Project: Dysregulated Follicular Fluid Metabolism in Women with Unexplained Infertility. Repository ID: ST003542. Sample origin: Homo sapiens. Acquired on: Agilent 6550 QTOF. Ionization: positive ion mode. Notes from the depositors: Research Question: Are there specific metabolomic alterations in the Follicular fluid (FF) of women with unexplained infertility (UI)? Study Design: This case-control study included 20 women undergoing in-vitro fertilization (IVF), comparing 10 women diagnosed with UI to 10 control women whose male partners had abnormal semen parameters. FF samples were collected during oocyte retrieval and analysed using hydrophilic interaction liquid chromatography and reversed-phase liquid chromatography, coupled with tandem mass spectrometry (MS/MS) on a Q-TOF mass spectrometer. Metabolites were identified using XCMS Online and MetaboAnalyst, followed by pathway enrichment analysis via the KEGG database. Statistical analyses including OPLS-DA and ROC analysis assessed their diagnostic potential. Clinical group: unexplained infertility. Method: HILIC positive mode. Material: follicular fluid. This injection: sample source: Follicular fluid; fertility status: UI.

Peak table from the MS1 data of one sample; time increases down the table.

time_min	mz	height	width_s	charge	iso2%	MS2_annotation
12.72	331.0972	4.1e4	24	1	-
12.72	254.1014	2.9e4	24	-	-
12.72	172.0955	2.3e4	21	-	-
12.78	305.0828	4.9e5	21	1	2
12.78	321.0559	1.1e5	21	1	8
12.78	300.1268	5.1e4	21	1	-
12.78	265.0898	2.5e4	21	-	-
12.84	285.1417	8.7e4	21	-	-
12.84	190.1058	5.6e4	29	1	-
12.84	206.1005	3.2e4	32	1	-
12.89	246.1316	1.0e5	28	1	-
12.89	393.0976	3.9e4	28	1	7
12.89	311.1218	2.7e4	21	1	-
13.02	176.0902	3.5e5	17	1	-
13.02	252.0847	3.6e4	25	-	-
13.02	294.1160	3.3e4	21	-	-
13.02	182.0432	2.4e4	21	-	-
13.02	198.0200	2.0e4	21	-	-
13.02	437.1230	1.9e4	24	1	-
13.13	196.0589	2.2e5	17	1	-
13.20	283.1302	1.7e5	520	1	-
13.24	261.1425	4.1e4	17	1	-
13.24	162.0744	3.1e4	17	1	-
13.30	202.1061	2.6e5	21	1	-
13.30	220.1165	2.0e5	21	1	-
13.36	142.0856	6.8e4	28	-	-
13.36	287.1214	2.0e4	20	1	-
13.47	232.1165	2.7e6	21	1	1	C10H18NO5+
13.47	204.0852	3.9e5	31	1	-
13.47	172.0954	4.1e4	21	1	-
13.54	629.1850	4.9e4	18	1	-
13.54	287.0774	3.8e4	21	1	-
13.54	258.1064	2.3e4	18	-	-
13.54	259.1256	2.1e4	21	-	-
13.54	624.2290	1.9e4	18	-	-
13.54	645.1580	1.9e4	18	-	-
13.59	627.1692	2.1e4	17	1	-
13.59	622.2137	2.1e4	17	1	-
13.66	335.0937	2.7e4	127	-	-
13.71	426.1573	2.8e4	17	1	-
13.82	174.0758	3.5e4	62	1	-
13.88	192.0844	2.2e4	53	1	-
13.88	273.0619	2.1e4	21	-	-
13.93	308.1324	2.7e5	40	-	-	C12H22NO8+
13.93	309.1434	4.0e4	121	-	-
13.93	290.1210	2.5e4	43	-	-
14.00	381.0981	2.1e5	24	1	3
14.00	291.0667	1.1e5	20	1	2
14.00	397.0713	7.3e4	24	1	-
14.00	307.0405	2.5e4	24	-	-
14.00	355.1108	2.3e4	24	1	-
14.05	188.0901	9.6e4	23	1	-
14.10	412.1418	2.2e4	23	1	-
14.10	258.1060	2.0e4	20	-	-
14.21	310.1115	3.1e5	29	1	2
14.21	292.1009	2.7e5	29	1	-
14.21	274.0902	2.9e4	32	-	-
14.21	261.0561	2.5e4	50	-	-
14.32	351.0862	2.0e4	63	1	-
14.38	351.1374	6.2e4	30	1	-
14.42	219.0458	1.7e5	33	1	-
14.42	345.0767	1.0e5	20	1	-
14.42	295.1289	7.3e4	110	-	-
14.42	361.0502	4.0e4	23	1	10
14.42	277.0507	3.3e4	20	-	-
14.48	392.0923	6.8e4	26	1	4
14.48	276.1060	3.9e4	46	1	-
14.48	278.1208	2.6e4	23	-	-
14.48	258.0959	2.4e4	36	-	-
14.54	294.1167	3.4e5	37	-	-
14.54	148.0590	1.8e5	23	1	1
14.54	130.0485	1.3e5	27	1	-
14.54	244.0810	5.8e4	23	1	-
14.54	408.0660	3.6e4	26	1	9
14.54	102.0538	2.7e4	27	-	-
14.54	146.0586	2.5e4	23	-	-
14.54	226.0689	2.4e4	37	-	-
14.54	248.1110	2.0e4	40	-	-
14.59	280.1012	1.5e6	27	1	2	C10H18NO8+
14.59	262.0903	1.7e5	30	-	-
14.76	216.0849	3.9e4	26	1	-
14.82	173.0549	2.4e4	23	-	-
15.09	291.0668	8.6e4	24	1	-
15.15	307.0406	3.2e4	24	1	-
15.49	275.1325	1.0e5	21	1	-
15.61	249.0746	7.7e4	147	-	-
15.67	291.1283	7.8e4	22	1	-
15.92	368.1819	2.5e4	617	-	-
15.92	248.0745	2.3e4	57	-	-
15.97	266.0872	9.6e4	68	1	-
15.97	265.1194	3.4e4	626	-	-
16.04	212.0936	3.8e5	285	1	4
16.04	354.1667	7.0e4	583	-	-
16.04	251.0329	3.9e4	172	-	-
16.04	352.1871	3.6e4	614	-	-
16.04	366.1666	3.6e4	302	-	-
16.04	423.2239	3.2e4	610	1	-
16.04	397.2085	3.0e4	575	-	-
16.04	237.0585	2.3e4	135	-	-
16.04	425.2039	2.2e4	583	1	11
